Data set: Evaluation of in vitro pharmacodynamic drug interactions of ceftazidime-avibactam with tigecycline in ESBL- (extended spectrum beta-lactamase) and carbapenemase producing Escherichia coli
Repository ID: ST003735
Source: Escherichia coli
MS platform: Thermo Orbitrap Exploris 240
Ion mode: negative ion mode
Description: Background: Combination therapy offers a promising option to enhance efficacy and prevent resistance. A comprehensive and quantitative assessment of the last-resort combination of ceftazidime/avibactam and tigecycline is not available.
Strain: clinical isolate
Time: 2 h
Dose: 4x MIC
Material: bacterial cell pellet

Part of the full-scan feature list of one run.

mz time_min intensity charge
288.909 14.99 1.3e5 -
286.912 15.00 2.9e5 -
83.025 15.02 6.0e5 -
65.015 15.02 2.5e5 -
61.018 15.03 1.9e6 -
247.990 15.03 9.0e4 -
66.186 15.05 3.1e5 -
66.241 15.05 1.1e5 -
123.902 15.06 4.5e5 -
61.018 15.07 1.9e6 -
136.863 15.07 9.1e4 -
112.937 15.09 2.0e5 -
173.004 15.09 1.2e5 -
115.004 15.09 9.2e4 -
65.015 15.10 2.8e5 -
66.186 15.11 8.3e5 -
106.041 15.11 2.6e5 -
136.892 15.11 2.2e5 -
636.623 15.11 2.2e5 -
68.014 15.11 1.3e5 -
629.138 15.11 9.3e4 -
617.645 15.12 5.6e5 2
66.241 15.12 3.6e5 -
179.038 15.12 2.1e5 -
644.610 15.12 1.2e5 -
595.639 15.12 1.1e5 2
265.148 15.12 8.7e4 -
191.020 15.13 1.2e6 1
614.641 15.13 9.3e5 2
134.895 15.13 6.9e5 -
625.632 15.13 4.2e5 2
306.077 15.13 3.1e5 1
645.626 15.13 8.9e4 2
184.986 15.14 6.7e5 1
89.025 15.14 5.3e5 -
205.035 15.14 2.1e5 1
236.988 15.14 1.8e5 -
637.125 15.14 1.1e5 2
136.863 15.14 1.1e5 -
78.959 15.14 1.1e5 -
166.975 15.14 9.8e4 -
61.018 15.15 2.0e6 -
606.655 15.15 1.7e6 2
628.636 15.15 1.7e5 1
158.939 15.15 1.7e5 -
633.619 15.15 1.5e5 2
226.942 15.15 1.2e5 -
273.891 15.15 8.7e4 -
244.952 15.15 8.4e4 -
66.186 15.16 8.3e5 -
135.895 15.16 1.0e5 -
655.642 15.16 8.6e4 -
61.018 15.17 2.0e6 -
134.895 15.17 6.1e5 -
129.019 15.17 2.1e5 -
618.649 15.17 8.5e4 -
73.030 15.18 4.7e5 -
85.030 15.18 1.3e5 -
173.009 15.18 9.2e4 -
133.014 15.19 1.7e6 -
123.902 15.19 4.1e5 -
165.020 15.19 3.7e5 -
844.723 15.20 2.3e5 2
180.924 15.20 1.6e5 -
170.833 15.20 1.2e5 -
222.968 15.20 8.6e4 -
61.018 15.21 1.8e6 -
168.836 15.21 9.0e4 -
116.929 15.22 6.5e5 -
61.018 15.23 1.9e6 -
61.988 15.24 1.0e5 -
146.966 15.28 3.0e5 -
83.025 15.32 4.8e5 -
61.018 15.33 1.9e6 -
172.958 15.33 6.1e5 -
61.018 15.40 1.8e6 -
106.041 15.40 3.1e5 1
136.863 15.40 9.1e4 -
860.220 15.40 9.0e4 2
194.906 15.41 2.1e6 -
65.015 15.41 2.3e5 -
83.025 15.42 4.8e5 -
123.902 15.42 4.1e5 -
438.585 15.44 1.2e5 2
162.894 15.45 1.8e5 -
237.871 15.45 1.7e5 -
159.894 15.45 1.0e5 -
83.025 15.46 5.5e5 -
161.894 15.47 8.6e4 -
234.872 15.48 1.4e5 -
242.873 15.48 9.2e4 -
240.871 15.50 2.5e5 -
159.894 15.50 1.1e5 -
560.145 15.51 3.1e5 2
238.870 15.51 1.7e5 -
160.893 15.51 1.3e5 -
73.030 15.52 4.5e5 -
156.895 15.54 9.8e4 -
239.872 15.54 8.8e4 -
236.871 15.54 8.8e4 -
83.025 15.55 6.7e5 -
106.041 15.55 3.9e5 -
65.015 15.55 3.2e5 -
61.018 15.59 1.8e6 -
172.958 15.59 6.2e5 -
194.906 15.60 2.3e6 -
141.017 15.60 1.6e6 -
172.958 15.64 6.5e5 -
481.978 15.64 1.4e5 -
60.018 15.65 9.6e4 -
116.929 15.67 6.1e5 -
172.958 15.70 6.4e5 -
106.041 15.70 2.3e5 -
60.018 15.71 9.4e4 -
116.929 15.72 5.9e5 -
432.559 15.74 4.8e5 2
382.551 15.75 2.9e5 2
524.627 15.76 4.9e5 2
61.018 15.79 1.8e6 -
165.020 15.79 4.2e5 -
134.895 15.83 3.3e5 -
668.165 15.83 2.7e5 3
220.971 15.83 2.1e5 -
165.020 15.84 4.1e5 -
89.024 15.87 5.5e5 -
116.929 15.88 5.5e5 -
252.979 15.88 2.3e5 -
250.982 15.89 5.6e5 -
123.902 15.89 4.0e5 -
278.001 15.89 2.7e5 -
172.958 15.93 7.7e5 -
194.906 15.94 2.2e6 -
83.025 15.94 5.0e5 -
165.020 15.96 3.9e5 -
121.030 15.96 1.6e5 -
179.038 15.98 1.9e5 -
136.863 15.98 1.1e5 -
298.865 15.99 8.7e4 -
172.958 16.00 7.4e5 -
61.018 16.01 1.8e6 -
123.902 16.01 4.1e5 -
165.019 16.04 4.1e5 -
172.958 16.05 8.4e5 -
355.979 16.05 1.2e5 -
106.041 16.06 2.8e5 -
121.030 16.08 1.7e5 -
61.018 16.09 1.7e6 -
328.959 16.09 1.2e5 -
165.019 16.11 4.1e5 -
293.029 16.12 8.4e4 -
61.018 16.14 1.8e6 -
208.935 16.14 1.1e6 -
165.019 16.15 4.1e5 -
106.041 16.15 2.9e5 -
75.009 16.16 1.1e5 -
165.020 16.21 4.3e5 1
338.989 16.22 1.4e5 -
61.018 16.26 1.8e6 -
134.895 16.26 2.8e5 -
60.017 16.27 2.2e6 -
286.912 16.28 6.0e5 -
208.935 16.29 1.2e6 -
172.958 16.29 8.7e5 -
165.020 16.29 3.8e5 -
179.038 16.29 1.8e5 -
209.934 16.30 1.3e5 -
364.890 16.30 9.5e4 1
210.932 16.32 5.0e5 -
535.085 16.33 2.0e5 -
89.025 16.36 5.5e5 -
61.018 16.39 1.8e6 -
268.902 16.39 8.5e4 -
205.036 16.41 1.2e5 -
65.015 16.42 3.1e5 -
91.030 16.42 1.4e5 -
288.909 16.43 2.5e5 -
235.954 16.43 2.5e5 -
61.018 16.44 1.8e6 -
73.030 16.45 4.2e5 -
65.015 16.45 3.2e5 -
172.958 16.46 9.2e5 -
116.929 16.46 8.7e5 -
83.025 16.46 6.6e5 -
106.041 16.46 5.2e5 -
60.017 16.47 2.3e6 -
287.912 16.51 1.0e5 -
83.025 16.52 7.7e5 -
208.935 16.53 1.1e6 -
191.020 16.53 2.5e5 -
116.929 16.56 9.4e5 -
313.931 16.56 4.0e5 -
83.025 16.57 5.9e5 -
179.038 16.60 2.0e5 -
314.931 16.60 1.8e5 -
61.018 16.62 1.8e6 -
172.958 16.63 1.0e6 -
391.909 16.65 8.9e4 -
83.025 16.66 6.4e5 -
116.929 16.71 1.0e6 -
272.883 16.71 1.0e6 -
350.861 16.72 1.6e5 -
61.018 16.76 1.7e6 -
273.883 16.79 2.0e5 -
172.958 16.81 1.2e6 -
116.929 16.83 9.7e5 -
65.015 16.84 3.6e5 -
60.017 16.87 2.2e6 -
61.018 16.87 1.8e6 -
65.015 16.88 4.3e5 -
91.030 16.88 1.6e5 -
73.030 16.89 4.3e5 -
155.002 16.94 1.0e6 -
60.017 16.96 2.2e6 -
61.018 17.00 1.7e6 -
166.984 17.03 2.5e5 -
172.958 17.04 1.3e6 -
154.948 17.05 2.5e5 -
60.017 17.09 2.2e6 1
60.017 17.11 2.2e6 -
174.955 17.11 8.5e4 -
172.958 17.12 1.3e6 -
73.030 17.12 4.1e5 -
60.017 17.15 2.2e6 -
83.025 17.16 7.6e5 -
106.041 17.16 4.7e5 1
65.015 17.16 4.2e5 -
68.014 17.16 2.0e5 -
61.018 17.17 1.8e6 -
73.030 17.19 4.2e5 -
173.958 17.19 1.3e5 -
65.015 17.24 3.0e5 -
60.017 17.25 2.2e6 1
73.030 17.28 4.2e5 -
179.038 17.28 2.0e5 -
256.961 17.32 9.2e4 -
133.014 17.39 9.3e5 -
73.030 17.39 4.2e5 -
106.041 17.41 3.9e5 -
172.958 17.42 1.3e6 -
73.030 17.45 4.4e5 -
61.018 17.47 1.7e6 -
121.030 17.50 1.4e5 -
133.014 17.51 8.9e5 -
232.979 17.51 8.6e4 -
156.991 17.52 2.7e5 -
65.015 17.54 3.4e5 -
83.025 17.55 6.4e5 -
60.017 17.62 2.3e6 -
89.025 17.62 5.6e5 -
310.902 17.62 8.5e4 -
91.030 17.63 1.0e5 -
61.018 17.64 1.7e6 -
83.025 17.64 6.9e5 -
156.991 17.64 2.7e5 -
232.925 17.65 4.3e5 -
172.958 17.66 1.3e6 -
133.014 17.66 8.4e5 -
116.929 17.66 7.0e5 -
106.041 17.68 3.9e5 -
65.015 17.69 3.4e5 -
91.030 17.69 1.1e5 -
133.014 17.72 8.6e5 -
60.017 17.73 2.1e6 -
172.958 17.73 1.3e6 -
116.929 17.76 7.3e5 -
65.015 17.77 3.2e5 -
61.018 17.79 1.7e6 -
89.024 17.79 5.0e5 -
65.015 17.79 3.2e5 -
61.018 17.86 1.7e6 -
89.024 17.87 5.3e5 -
61.018 17.88 1.7e6 -
173.958 17.88 8.8e4 -
73.030 17.89 4.3e5 -
91.030 17.89 1.4e5 -
146.966 17.94 2.5e5 -
61.018 17.98 1.8e6 -
133.014 17.98 3.3e5 -
91.030 17.98 1.5e5 -
65.015 18.02 4.8e5 -
146.966 18.02 2.7e5 -
61.018 18.08 1.7e6 -
116.929 18.09 8.0e5 -
106.041 18.10 8.6e5 -
132.868 18.10 4.2e5 -
146.966 18.10 2.7e5 -
145.052 18.10 8.7e4 -
61.018 18.13 1.8e6 -
116.929 18.15 8.7e5 -
136.863 18.19 1.5e5 -
106.041 18.21 1.1e6 -
83.025 18.21 9.1e5 -
167.837 18.22 1.2e6 -
172.958 18.23 6.2e5 -
60.017 18.24 2.2e6 -
61.018 18.26 1.9e6 -
136.863 18.26 1.4e5 -
167.837 18.32 1.8e6 -
116.929 18.32 9.5e5 -
61.018 18.34 1.9e6 -
136.863 18.35 1.8e5 -
61.018 18.36 1.9e6 -
73.030 18.36 5.7e5 -
167.837 18.39 2.1e6 -
66.010 18.41 8.9e4 -
83.025 18.42 1.4e6 1
65.015 18.42 1.1e6 -
61.018 18.44 2.0e6 -
61.018 18.46 2.0e6 -
132.868 18.46 7.0e5 -
108.020 18.46 8.9e4 -
61.018 18.49 1.9e6 -
107.036 18.49 4.0e5 -
132.057 18.49 3.0e5 -
130.041 18.49 2.0e5 -
120.057 18.49 1.8e5 -
133.052 18.49 1.3e5 -
134.036 18.49 1.1e5 -
147.068 18.49 9.4e4 -
136.863 18.50 1.6e5 -
110.036 18.50 1.5e5 -
83.025 18.51 1.9e6 -
65.015 18.51 1.4e6 -
109.041 18.51 5.8e5 -
145.052 18.51 3.5e5 -
124.052 18.51 3.2e5 -
118.041 18.51 1.8e5 -
131.036 18.51 1.8e5 -
136.052 18.51 1.7e5 -
148.052 18.51 1.7e5 -
65.999 18.51 1.7e5 -
122.036 18.51 1.3e5 -
150.067 18.51 1.2e5 -
105.046 18.51 1.2e5 -
107.025 18.51 1.1e5 -
138.067 18.51 9.0e4 -
73.030 18.52 5.6e5 -
134.895 18.52 3.4e5 -
167.837 18.54 2.3e6 -
192.912 18.54 2.9e5 -
131.036 18.55 9.4e4 -
136.863 18.56 1.7e5 -
131.037 18.58 1.0e5 -
73.030 18.61 5.8e5 -
116.929 18.63 1.1e6 -
195.906 18.64 8.6e5 1
61.018 18.65 2.1e6 -
65.015 18.65 5.5e5 -
196.903 18.65 1.5e5 -
121.030 18.65 8.4e4 -
86.000 18.67 1.1e5 -
65.015 18.72 1.1e6 -
109.041 18.74 6.2e5 -
91.030 18.74 5.1e5 1
132.868 18.75 7.2e5 -
141.017 18.75 6.8e5 -
65.015 18.78 2.1e6 -
83.025 18.78 2.0e6 -
92.026 18.78 3.3e5 -
130.041 18.78 2.9e5 -
66.010 18.78 1.7e5 -
90.010 18.78 1.5e5 -
108.020 18.78 1.1e5 -
107.036 18.79 5.6e5 1
145.052 18.79 4.3e5 -
132.057 18.79 3.7e5 -
120.057 18.79 2.5e5 -
118.041 18.79 2.2e5 -
133.052 18.79 2.0e5 -
131.037 18.79 1.9e5 -
65.999 18.79 1.9e5 -
148.052 18.79 1.8e5 -
123.057 18.79 1.7e5 -
136.052 18.79 1.7e5 -
134.036 18.79 1.5e5 -
122.036 18.79 1.4e5 -
147.068 18.79 1.2e5 -
116.026 18.79 1.2e5 -
107.025 18.79 1.2e5 -
134.073 18.79 9.3e4 -
237.953 18.81 1.2e5 -
134.895 18.83 3.8e5 -
136.863 18.83 1.9e5 -
145.052 18.85 7.5e5 1
107.036 18.85 7.4e5 -
132.057 18.85 6.0e5 1
130.041 18.85 4.7e5 -
107.045 18.85 4.3e5 -
120.057 18.85 3.6e5 -
118.041 18.85 3.5e5 -
131.036 18.85 3.5e5 -
105.046 18.85 2.9e5 -
136.052 18.85 2.7e5 -
148.052 18.85 2.6e5 -
123.057 18.85 2.6e5 -
110.036 18.85 2.3e5 -
134.036 18.85 2.2e5 -
147.068 18.85 2.0e5 -
66.010 18.85 1.9e5 -
116.026 18.85 1.9e5 -
